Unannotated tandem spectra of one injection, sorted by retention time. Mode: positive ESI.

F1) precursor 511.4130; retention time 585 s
134.088(1)
142.937(29)
160.948(3)
194.124(2)
206.862(1)
227.142(11)
228.144(2)
229.145(2)
254.245(7)
255.272(1)
256.270(4)
277.988(1)
282.238(1)
282.275(4)
283.173(3)
283.270(1)
284.174(1)
287.021(1)
366.141(1)
407.215(1)
439.500(1)
445.231(2)
493.358(1)
508.586(3)
509.257(4)
509.505(6)
509.811(1)
511.413(100)

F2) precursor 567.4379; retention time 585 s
131.086(2)
164.920(3)
211.130(4)
233.233(4)
266.287(3)
267.282(3)
281.295(4)
282.278(22)
283.167(26)
283.280(6)
284.170(5)
309.329(5)
310.309(31)
311.315(3)
326.272(6)
327.337(9)
337.104(3)
362.944(3)
546.518(4)
552.535(3)
564.386(4)
564.437(5)
564.532(3)
565.383(5)
565.429(3)
565.491(4)
565.565(36)
567.440(100)

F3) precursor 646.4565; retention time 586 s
81.031(69)
99.080(27)
101.070(31)
115.073(30)
117.090(88)
175.132(67)
186.123(67)
215.146(39)
233.173(28)
247.827(76)
254.952(21)
267.177(28)
302.211(26)
305.872(32)
306.205(29)
337.103(100)
361.238(30)
363.916(31)
371.243(22)
389.253(28)
409.264(46)
445.280(23)
447.293(39)
467.815(22)
505.341(29)
563.374(22)
643.478(25)
646.461(36)

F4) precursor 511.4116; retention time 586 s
142.938(34)
143.176(1)
144.098(1)
144.934(2)
157.120(1)
160.947(5)
172.075(1)
227.138(10)
228.140(4)
253.266(2)
254.245(3)
281.293(1)
282.277(2)
283.173(2)
299.313(1)
310.016(1)
311.130(1)
343.222(1)
376.228(1)
441.288(1)
495.453(1)
508.591(2)
509.257(3)
509.328(2)
509.427(1)
509.503(8)
509.571(2)
511.410(100)

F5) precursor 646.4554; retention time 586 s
81.030(36)
99.079(52)
117.089(77)
175.131(46)
186.124(54)
215.145(82)
244.164(47)
267.175(49)
273.183(55)
286.861(49)
302.207(33)
305.874(52)
306.210(54)
337.102(100)
359.221(34)
361.232(54)
380.249(42)
389.246(34)
409.265(37)
438.287(50)
438.789(36)
447.293(43)
467.307(49)
496.339(36)
505.334(76)
563.374(41)
621.415(57)
643.487(42)

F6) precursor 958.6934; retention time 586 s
87.041(6)
99.079(15)
117.090(14)
175.132(14)
186.124(8)
244.169(9)
389.253(13)
447.293(13)
503.321(7)
505.334(17)
563.382(15)
621.416(22)
679.461(18)
680.468(8)
737.502(20)
738.507(9)
795.541(19)
796.547(7)
853.586(10)
854.596(7)
911.625(7)
912.634(9)
950.177(11)
955.726(10)
956.220(10)
956.719(8)
957.176(18)
958.694(100)

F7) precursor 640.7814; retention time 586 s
81.029(24)
99.079(28)
101.094(24)
115.073(30)
117.091(100)
157.121(39)
175.130(28)
215.146(58)
228.818(35)
233.174(38)
247.830(30)
267.181(27)
302.208(25)
306.201(33)
342.228(28)
371.238(31)
389.248(53)
409.271(34)
438.292(47)
438.784(31)
447.293(36)
487.325(28)
496.334(36)
505.333(56)
563.379(36)
638.381(28)
638.426(53)
638.766(53)

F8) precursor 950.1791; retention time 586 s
81.030(30)
99.079(35)
115.075(23)
117.090(100)
157.117(24)
175.132(75)
186.125(37)
215.148(24)
233.174(33)
244.166(53)
273.187(65)
291.214(23)
302.208(35)
331.221(33)
360.250(23)
447.295(26)
505.349(30)
563.375(31)
621.429(20)
679.468(36)
680.462(23)
735.500(19)
737.509(38)
795.539(34)
945.646(74)
946.148(90)
946.649(84)
947.151(46)

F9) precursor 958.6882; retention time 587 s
87.043(8)
99.080(5)
101.094(5)
117.090(13)
157.123(8)
175.133(10)
273.185(4)
331.204(5)
389.262(8)
447.293(11)
505.336(11)
563.380(11)
564.378(5)
621.420(12)
679.460(13)
680.468(6)
737.508(13)
738.502(5)
795.536(9)
796.543(6)
853.596(8)
911.631(9)
912.632(5)
955.713(10)
956.212(7)
956.711(5)
957.176(14)
958.692(100)

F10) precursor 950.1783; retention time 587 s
87.043(26)
99.079(40)
101.093(28)
115.076(25)
117.090(100)
157.121(19)
175.132(75)
206.140(15)
215.143(28)
233.174(25)
235.161(14)
244.166(45)
273.188(21)
291.216(14)
302.209(50)
360.251(14)
389.259(41)
447.295(23)
563.372(32)
621.420(39)
679.456(43)
737.511(25)
795.546(30)
853.584(39)
945.642(30)
946.146(75)
946.650(52)
947.144(26)

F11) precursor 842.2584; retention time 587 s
87.041(10)
99.080(5)
117.091(7)
157.123(12)
175.131(7)
409.273(7)
409.772(5)
447.302(6)
467.313(5)
496.330(5)
503.318(5)
525.863(6)
554.368(7)
583.385(5)
677.507(5)
699.973(5)
737.503(7)
838.289(5)
838.614(6)
839.247(5)
839.545(5)
839.589(7)
839.649(6)
839.932(34)
840.271(29)
840.544(6)
840.605(25)
842.254(100)

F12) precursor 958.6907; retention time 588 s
87.043(6)
99.080(6)
117.090(10)
157.120(5)
175.132(7)
233.173(4)
331.229(4)
389.253(6)
447.299(7)
505.335(8)
506.332(4)
563.375(8)
621.423(7)
622.424(4)
679.453(13)
680.462(5)
737.501(11)
738.503(7)
795.539(10)
796.555(4)
853.581(9)
911.624(7)
949.679(5)
955.692(9)
956.206(12)
956.720(8)
957.173(11)
958.692(100)

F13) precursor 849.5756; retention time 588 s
87.040(10)
117.088(12)
183.962(7)
195.043(5)
296.190(5)
467.309(6)
675.983(6)
678.504(5)
681.549(6)
793.543(7)
798.080(7)
808.011(20)
809.008(6)
826.571(19)
827.069(9)
827.121(8)
827.586(10)
845.074(12)
845.605(9)
846.095(8)
846.574(12)
846.888(6)
847.102(28)
847.234(5)
847.530(8)
847.605(32)
847.667(12)
849.576(100)

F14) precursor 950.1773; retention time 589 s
81.030(30)
87.042(39)
99.079(36)
101.095(39)
115.075(32)
117.090(100)
159.140(27)
175.133(76)
186.124(36)
215.145(46)
233.174(48)
244.165(44)
273.187(36)
302.207(53)
331.736(28)
360.252(50)
389.261(38)
447.295(40)
505.337(45)
563.375(59)
621.422(33)
679.458(59)
737.505(34)
795.560(36)
911.627(26)
945.649(36)
946.149(59)
946.646(45)

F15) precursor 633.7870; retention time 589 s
99.080(7)
108.085(16)
115.072(6)
117.089(21)
137.106(6)
157.123(4)
175.133(4)
186.124(8)
195.144(9)
195.805(5)
233.173(13)
234.177(6)
243.156(5)
244.164(7)
291.219(8)
301.176(9)
319.187(100)
320.192(16)
321.190(6)
331.212(4)
447.290(8)
505.332(7)
563.378(5)
621.409(7)
622.427(5)
630.476(5)
631.414(13)
631.491(83)

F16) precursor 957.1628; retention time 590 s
81.030(18)
87.044(55)
99.079(22)
117.091(49)
157.122(23)
175.134(32)
233.172(20)
360.252(19)
389.258(18)
447.295(40)
505.334(48)
563.382(47)
564.375(18)
621.414(81)
679.458(67)
680.460(32)
737.501(72)
795.544(82)
796.550(23)
853.587(51)
854.589(36)
911.616(29)
912.631(21)
936.642(32)
937.139(38)
937.642(20)
954.691(24)
957.174(100)

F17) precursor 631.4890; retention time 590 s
81.029(5)
87.043(4)
99.078(8)
108.085(10)
117.089(15)
137.108(5)
166.128(4)
206.141(5)
215.141(7)
233.175(14)
302.212(5)
319.187(100)
320.190(14)
347.213(4)
366.234(4)
427.300(4)
474.652(4)
505.336(5)
621.418(5)
628.089(6)
628.415(6)
628.504(7)
628.760(10)
629.096(16)
629.477(11)
629.576(5)
629.788(5)
631.488(66)

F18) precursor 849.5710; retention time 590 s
87.041(7)
101.071(9)
117.092(7)
157.122(14)
206.137(6)
217.110(4)
233.177(4)
291.225(5)
363.234(4)
397.277(5)
469.326(5)
562.383(4)
675.980(7)
678.511(6)
679.521(6)
807.999(27)
809.004(6)
827.077(6)
827.578(9)
829.554(5)
835.865(5)
845.093(5)
845.583(9)
846.074(13)
846.584(14)
847.095(32)
847.601(36)
849.575(100)

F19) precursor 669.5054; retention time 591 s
81.031(9)
87.041(14)
91.050(9)
215.112(8)
311.288(8)
359.221(12)
381.381(8)
384.410(7)
385.236(90)
386.235(19)
387.218(10)
441.322(10)
619.388(9)
640.309(9)
648.469(8)
648.781(11)
660.418(9)
665.978(8)
666.468(24)
666.689(12)
666.711(13)
666.785(12)
667.132(9)
667.453(10)
667.486(18)
667.548(10)
667.782(17)
669.508(100)

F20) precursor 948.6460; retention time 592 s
81.031(22)
87.043(60)
99.080(44)
101.096(25)
117.090(100)
157.121(22)
175.132(37)
186.122(38)
203.128(27)
215.145(32)
233.174(65)
244.165(45)
273.187(34)
302.206(47)
331.226(31)
389.262(27)
447.296(40)
505.333(23)
563.377(50)
621.417(33)
622.414(20)
679.467(45)
680.465(26)
737.512(34)
795.539(40)
853.584(38)
945.636(34)
946.129(23)

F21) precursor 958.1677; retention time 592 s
87.042(100)
101.096(15)
117.090(31)
157.123(18)
175.133(15)
389.250(28)
447.290(30)
505.334(30)
563.375(40)
621.419(67)
679.464(61)
680.453(28)
737.498(43)
738.511(28)
778.554(16)
793.524(18)
795.550(39)
853.589(24)
854.585(23)
911.623(29)
912.607(17)
936.638(47)
937.138(59)
937.623(30)
955.181(29)
955.688(32)
955.714(36)
956.208(52)

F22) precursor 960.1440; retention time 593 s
87.043(6)
117.091(5)
175.131(3)
203.128(3)
233.179(2)
447.292(3)
505.331(5)
563.378(4)
621.412(5)
679.465(5)
680.457(3)
737.513(5)
795.538(4)
853.589(4)
854.599(2)
911.639(2)
936.643(4)
937.144(5)
937.637(4)
950.185(4)
955.706(3)
956.705(3)
957.166(20)
957.308(2)
957.669(33)
958.026(2)
958.184(41)
960.143(100)

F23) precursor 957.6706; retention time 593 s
81.028(8)
87.042(39)
99.078(9)
117.092(26)
175.130(16)
203.129(12)
389.252(12)
447.299(10)
487.319(8)
505.331(11)
563.379(26)
564.387(10)
621.412(18)
622.423(9)
679.467(23)
737.500(25)
738.502(11)
795.549(26)
796.547(15)
853.591(20)
854.593(7)
911.624(11)
936.650(21)
937.147(29)
937.646(8)
954.675(15)
955.701(18)
957.671(100)

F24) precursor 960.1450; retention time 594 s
81.030(2)
87.043(9)
157.121(3)
175.131(2)
233.174(3)
255.155(2)
389.250(3)
447.291(4)
505.338(2)
563.379(5)
621.415(4)
622.415(2)
679.462(5)
737.498(3)
795.547(4)
911.628(3)
936.640(5)
937.136(5)
937.645(3)
938.129(2)
955.698(3)
956.216(3)
956.703(2)
957.168(28)
957.667(28)
958.179(34)
958.503(2)
960.142(100)

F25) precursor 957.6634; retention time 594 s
87.042(54)
117.090(19)
145.082(12)
175.135(13)
186.126(19)
261.171(13)
371.242(13)
389.272(11)
505.331(25)
563.374(25)
621.421(24)
679.464(29)
680.446(15)
737.506(18)
738.506(11)
795.538(34)
796.544(18)
853.586(19)
874.094(12)
911.626(17)
936.644(31)
937.140(35)
937.632(23)
954.693(15)
955.179(21)
955.678(24)
955.717(28)
957.663(100)

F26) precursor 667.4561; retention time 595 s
101.067(5)
115.074(9)
117.089(5)
186.125(8)
273.184(5)
305.878(5)
311.293(6)
325.229(5)
389.245(5)
409.265(8)
438.294(4)
438.780(5)
499.370(5)
511.407(5)
553.860(5)
554.364(6)
564.389(6)
664.453(8)
665.457(8)
665.540(5)
665.804(7)
665.951(9)
667.455(100)

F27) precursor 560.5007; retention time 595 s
87.040(5)
95.051(6)
99.083(5)
132.985(7)
141.038(4)
143.108(3)
205.161(5)
275.249(5)
279.197(4)
282.274(6)
299.233(4)
321.239(4)
333.253(3)
385.092(3)
411.275(4)
414.063(5)
414.305(6)
499.383(5)
512.182(3)
515.328(5)
534.028(4)
539.472(5)
543.509(5)
546.519(4)
548.608(4)
557.477(17)
558.488(13)
560.508(100)

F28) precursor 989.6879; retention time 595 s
81.028(3)
87.044(2)
99.079(2)
173.118(2)
175.135(3)
233.174(5)
337.102(3)
443.401(2)
447.291(2)
463.363(2)
505.329(2)
563.391(2)
590.398(2)
611.879(2)
679.476(3)
739.508(2)
783.881(2)
854.587(3)
912.629(2)
925.785(2)
942.903(2)
959.651(3)
969.673(2)
986.188(5)
986.674(3)
987.205(20)
987.706(13)
989.685(100)

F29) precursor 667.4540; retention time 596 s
81.030(5)
117.089(7)
175.130(4)
186.119(4)
215.146(6)
233.178(3)
247.819(5)
267.178(7)
305.875(4)
325.212(4)
365.138(3)
383.218(3)
387.248(6)
389.254(3)
409.269(3)
438.290(3)
447.280(3)
499.381(4)
648.105(3)
664.455(4)
665.460(6)
665.511(4)
665.559(3)
665.807(5)
667.455(100)

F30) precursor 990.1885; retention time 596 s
81.029(2)
87.039(3)
89.034(2)
117.088(4)
337.101(2)
375.218(2)
447.283(2)
505.332(2)
563.367(2)
679.465(3)
680.470(3)
737.506(2)
795.554(3)
852.569(2)
938.651(2)
960.661(2)
961.161(4)
985.408(2)
986.194(8)
986.716(3)
987.119(2)
987.215(11)
987.573(2)
987.713(11)
988.226(8)
988.333(2)
988.679(34)
990.190(100)

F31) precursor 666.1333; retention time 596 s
81.030(38)
117.088(86)
175.131(56)
215.144(61)
244.166(73)
267.174(56)
325.219(48)
383.227(56)
385.222(41)
409.268(52)
583.898(38)
621.419(42)
662.491(48)
663.465(100)
664.468(50)
666.137(76)

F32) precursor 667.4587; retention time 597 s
81.027(2)
87.042(5)
99.079(3)
115.075(3)
117.088(7)
175.133(3)
215.143(5)
233.174(4)
244.164(5)
247.834(4)
255.157(2)
267.172(4)
305.872(2)
306.207(3)
364.241(3)
387.249(5)
388.237(3)
389.252(3)
409.263(2)
563.385(3)
664.470(4)
665.457(4)
665.535(4)
665.797(5)
665.955(5)
667.455(100)

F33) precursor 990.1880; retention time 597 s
87.043(3)
115.073(3)
117.093(3)
175.135(2)
313.202(2)
389.253(2)
487.332(2)
534.407(2)
601.401(2)
622.429(2)
679.468(2)
737.514(2)
795.522(2)
795.560(3)
853.584(4)
911.643(2)
960.663(3)
961.258(2)
967.212(2)
985.704(2)
986.645(2)
986.700(6)
987.092(2)
987.209(16)
987.714(19)
988.205(10)
988.674(23)
990.188(100)

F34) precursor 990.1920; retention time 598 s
87.042(2)
115.073(2)
117.089(3)
313.200(1)
387.230(1)
429.283(1)
447.281(2)
505.332(2)
505.367(2)
563.379(3)
621.420(2)
679.419(1)
720.490(1)
795.538(4)
796.551(2)
853.571(2)
912.617(2)
969.669(2)
970.680(1)
986.226(3)
986.693(5)
987.215(15)
987.597(1)
987.704(13)
987.931(2)
988.227(10)
988.679(24)
990.188(100)

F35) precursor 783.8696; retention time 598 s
81.029(4)
115.073(5)
117.090(6)
255.228(10)
286.857(5)
342.218(4)
380.244(6)
383.254(4)
385.224(4)
389.256(4)
438.287(5)
447.305(5)
554.372(8)
554.874(5)
621.423(4)
737.499(4)
780.551(8)
781.107(4)
781.210(5)
781.455(5)
781.531(6)
781.593(9)
781.661(6)
781.888(17)
782.229(19)
783.875(100)

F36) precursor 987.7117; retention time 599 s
81.032(10)
87.043(10)
99.079(13)
117.090(15)
157.122(9)
233.176(21)
319.213(10)
337.112(9)
387.233(10)
389.248(11)
447.290(11)
505.336(15)
563.376(24)
621.421(20)
679.457(17)
737.500(29)
738.518(9)
795.542(15)
796.539(10)
854.581(9)
901.609(10)
911.617(15)
983.723(12)
984.174(9)
984.742(14)
985.245(9)
986.180(33)
987.706(100)

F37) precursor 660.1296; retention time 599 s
81.032(23)
99.080(45)
101.095(27)
117.091(68)
137.103(23)
175.133(28)
186.122(38)
233.173(47)
244.166(25)
248.160(30)
262.207(23)
267.180(22)
273.189(29)
361.231(21)
389.247(35)
438.289(30)
448.296(21)
487.323(21)
505.338(40)
561.358(26)
656.769(25)
657.435(100)
657.499(35)
657.543(25)
657.780(80)
658.111(24)
658.442(38)
658.509(33)

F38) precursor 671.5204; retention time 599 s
283.261(2)
366.142(2)
385.236(3)
387.250(32)
388.254(9)
389.251(3)
511.400(2)
545.378(2)
580.777(2)
650.583(2)
662.135(2)
667.222(2)
667.452(9)
667.598(2)
667.703(2)
667.789(94)
668.059(4)
668.122(100)
668.382(2)
668.457(45)
668.547(4)
668.790(21)
669.113(5)
669.426(15)
669.479(5)
669.569(3)
669.937(8)
671.523(30)

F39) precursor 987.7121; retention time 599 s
87.043(9)
117.089(8)
175.131(5)
186.119(4)
233.176(7)
447.290(9)
505.333(6)
563.378(6)
621.425(11)
679.460(14)
680.453(7)
737.499(9)
738.514(7)
795.552(9)
851.605(5)
853.594(7)
854.587(6)
911.617(5)
965.662(5)
966.169(5)
969.673(6)
979.199(6)
984.724(9)
985.234(7)
985.699(7)
985.750(10)
986.189(22)
987.711(100)

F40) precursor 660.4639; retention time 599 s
81.029(32)
87.043(21)
99.078(29)
117.090(77)
233.171(24)
244.166(23)
247.829(23)
267.176(27)
273.194(26)
302.212(25)
305.872(23)
361.237(22)
389.256(46)
408.259(24)
409.266(29)
438.286(23)
447.291(54)
505.338(61)
525.342(24)
563.378(35)
564.388(24)
657.433(60)
657.502(34)
657.527(31)
657.771(100)
658.111(66)
658.426(33)
658.504(28)

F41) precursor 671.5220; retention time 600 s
87.042(2)
191.027(2)
319.187(2)
365.140(2)
387.250(12)
388.253(6)
389.239(1)
415.244(1)
446.291(1)
448.289(1)
667.458(8)
667.545(3)
667.678(2)
667.790(100)
668.126(83)
668.297(2)
668.355(1)
668.460(56)
668.638(2)
668.791(15)
668.962(3)
669.128(5)
669.327(2)
669.424(5)
669.518(4)
669.619(2)
669.933(5)
671.524(30)

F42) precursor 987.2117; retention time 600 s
87.043(9)
117.089(10)
157.121(9)
175.134(11)
299.732(6)
331.228(6)
389.253(8)
447.289(15)
505.330(12)
563.381(11)
621.414(16)
679.459(24)
680.470(14)
737.507(8)
738.502(10)
795.546(19)
796.546(9)
853.589(11)
911.619(7)
912.626(6)
965.655(6)
966.168(9)
969.697(6)
970.668(9)
983.659(5)
984.740(12)
985.251(16)
987.202(100)

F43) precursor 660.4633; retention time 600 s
99.079(27)
101.095(21)
117.091(57)
175.131(66)
177.126(22)
186.119(44)
215.145(21)
233.176(42)
247.829(30)
313.197(23)
351.227(25)
371.245(23)
380.239(31)
389.249(35)
409.267(33)
409.770(30)
437.280(24)
438.285(31)
447.292(48)
496.331(31)
505.338(27)
545.376(25)
563.378(41)
621.416(39)
657.361(23)
657.444(100)
657.772(89)
658.115(64)

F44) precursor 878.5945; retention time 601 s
81.029(5)
99.081(12)
116.083(4)
117.087(5)
157.121(17)
175.135(5)
215.172(4)
389.241(5)
524.338(5)
554.344(6)
581.420(5)
679.446(4)
826.575(5)
843.599(5)
855.594(16)
856.087(10)
873.615(6)
874.125(6)
874.611(10)
875.110(8)
875.370(4)
875.619(5)
875.674(7)
876.125(19)
876.620(24)
876.723(6)
876.971(4)
878.598(100)

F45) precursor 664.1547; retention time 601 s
81.029(41)
87.043(50)
99.079(87)
117.090(100)
175.130(45)
186.124(41)
215.144(44)
233.173(39)
247.828(91)
267.177(74)
273.186(37)
302.207(34)
325.222(46)
331.728(30)
380.250(34)
389.253(58)
390.252(29)
409.262(41)
409.770(41)
438.284(54)
438.795(47)
447.289(87)
467.306(45)
505.335(67)
563.373(41)
621.419(53)
622.418(28)
661.450(30)

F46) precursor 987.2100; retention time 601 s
87.042(9)
117.090(12)
175.133(6)
233.172(9)
371.243(4)
447.295(8)
505.331(8)
563.376(13)
621.419(10)
622.426(8)
679.459(18)
737.501(10)
738.511(6)
795.543(6)
853.590(9)
911.629(8)
912.641(4)
965.661(6)
966.157(6)
969.671(5)
970.688(4)
979.698(5)
983.697(10)
984.233(4)
984.657(4)
984.729(6)
985.242(7)
987.207(100)

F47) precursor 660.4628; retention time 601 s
81.030(22)
87.042(27)
99.078(44)
115.075(34)
117.090(100)
157.103(30)
175.132(42)
215.143(32)
233.174(26)
244.169(27)
267.174(37)
273.188(26)
313.202(32)
371.234(22)
389.249(49)
429.279(33)
438.292(40)
447.295(52)
466.298(24)
467.312(22)
487.323(28)
496.327(32)
505.337(27)
563.378(22)
657.437(39)
657.542(28)
657.779(61)
658.447(22)

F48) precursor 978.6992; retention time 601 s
81.029(13)
87.042(19)
101.095(20)
115.076(13)
117.090(35)
157.121(18)
159.140(16)
175.131(53)
203.126(15)
233.175(17)
244.170(19)
273.183(19)
291.212(14)
299.726(14)
302.207(25)
505.337(17)
563.380(23)
563.900(12)
621.425(12)
679.461(14)
737.496(17)
795.543(16)
796.541(13)
974.668(50)
975.162(100)
975.662(37)
976.157(18)
976.649(14)

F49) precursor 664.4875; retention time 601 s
81.028(38)
87.043(43)
99.081(44)
117.090(100)
175.133(67)
186.125(33)
233.171(33)
244.166(42)
247.832(48)
248.164(34)
267.178(70)
286.858(32)
325.217(40)
342.222(29)
351.224(39)
389.259(51)
409.268(58)
438.287(44)
438.792(39)
447.294(80)
467.310(62)
496.331(45)
505.336(68)
563.379(46)
621.420(53)
661.461(35)

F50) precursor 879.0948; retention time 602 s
81.030(6)
99.076(4)
117.090(5)
175.132(6)
233.173(7)
313.201(5)
365.136(5)
371.237(4)
409.767(5)
553.369(5)
583.889(4)
612.420(4)
795.545(4)
797.582(4)
853.627(4)
855.579(6)
856.091(10)
873.638(4)
874.630(6)
875.274(4)
875.624(4)
875.720(4)
876.105(22)
876.622(14)
876.965(6)
877.124(19)
877.310(7)
879.095(100)

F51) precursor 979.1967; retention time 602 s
87.042(100)
99.079(24)
115.075(30)
117.090(65)
157.121(53)
175.133(56)
186.122(42)
233.175(67)
244.164(40)
273.182(49)
293.201(27)
302.208(40)
360.250(21)
389.249(23)
505.330(24)
592.414(21)
621.415(33)
679.458(34)
737.500(38)
738.504(24)
795.536(32)
911.626(44)
974.643(33)
974.711(26)
975.172(75)
975.654(33)
975.698(39)
976.180(22)

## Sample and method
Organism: Homo sapiens
MS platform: maXis
Preparation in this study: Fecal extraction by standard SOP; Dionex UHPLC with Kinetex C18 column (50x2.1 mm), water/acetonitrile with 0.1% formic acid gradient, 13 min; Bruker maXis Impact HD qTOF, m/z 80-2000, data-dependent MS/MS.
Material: feces
Title: Danone fermentation study
